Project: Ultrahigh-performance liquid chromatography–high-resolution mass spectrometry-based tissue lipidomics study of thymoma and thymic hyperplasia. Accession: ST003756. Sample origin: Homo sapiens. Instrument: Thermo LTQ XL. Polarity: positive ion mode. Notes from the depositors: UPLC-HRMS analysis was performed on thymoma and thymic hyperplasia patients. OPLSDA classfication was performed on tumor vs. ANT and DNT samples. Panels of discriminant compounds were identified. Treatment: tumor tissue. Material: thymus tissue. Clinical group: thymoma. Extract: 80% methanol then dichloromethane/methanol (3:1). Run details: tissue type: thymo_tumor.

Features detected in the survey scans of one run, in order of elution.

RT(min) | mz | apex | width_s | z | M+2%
6.88 | 759.730 | 1.3e4 | 9 | - | -
6.88 | 294.577 | 1.2e4 | 6 | - | -
6.89 | 702.579 | 3.5e4 | 21 | - | -
6.89 | 784.809 | 1.4e4 | 9 | - | -
6.89 | 737.589 | 1.2e4 | 6 | - | -
6.90 | 928.594 | 1.9e4 | 5 | 1 | -
6.90 | 759.419 | 1.6e4 | 9 | - | -
6.90 | 759.448 | 1.2e4 | 12 | - | -
6.90 | 784.904 | 1.1e4 | 9 | - | -
6.92 | 627.535 | 4.1e4 | 22 | 1 | -
6.92 | 632.524 | 2.4e4 | 6 | - | -
6.92 | 808.643 | 1.5e4 | 11 | - | -
6.92 | 736.587 | 1.5e4 | 21 | - | -
6.92 | 315.440 | 1.5e4 | 23 | - | -
6.93 | 690.543 | 8.2e4 | 18 | - | -
6.93 | 198.258 | 5.7e4 | 6 | - | -
6.93 | 769.547 | 4.2e4 | 11 | - | -
6.93 | 743.533 | 3.4e4 | 18 | - | -
6.93 | 708.600 | 2.8e4 | 22 | - | -
6.93 | 758.355 | 1.6e4 | 4 | - | -
6.93 | 821.610 | 1.6e4 | 16 | - | -
6.93 | 889.568 | 1.5e4 | 11 | - | -
6.93 | 536.166 | 1.3e4 | 11 | - | -
6.93 | 760.531 | 1.0e4 | 10 | - | -
6.95 | 887.563 | 5.1e4 | 19 | - | -
6.95 | 758.472 | 4.3e4 | 10 | - | -
6.95 | 758.338 | 1.8e4 | 10 | - | -
6.95 | 782.516 | 1.5e4 | 5 | - | -
6.95 | 783.619 | 1.4e4 | 6 | - | -
6.95 | 909.545 | 1.3e4 | 14 | - | -
6.96 | 758.641 | 9.1e4 | 4 | - | -
6.96 | 904.558 | 4.3e4 | 13 | 1 | -
6.96 | 904.625 | 4.0e4 | 19 | 1 | -
6.96 | 904.637 | 3.9e4 | 11 | 1 | -
6.96 | 760.552 | 3.0e4 | 6 | - | -
6.96 | 904.549 | 3.0e4 | 11 | - | -
6.96 | 740.502 | 2.0e4 | 8 | - | -
6.96 | 809.559 | 1.9e4 | 10 | - | -
6.96 | 809.628 | 1.8e4 | 14 | - | -
6.96 | 626.497 | 1.2e4 | 7 | - | -
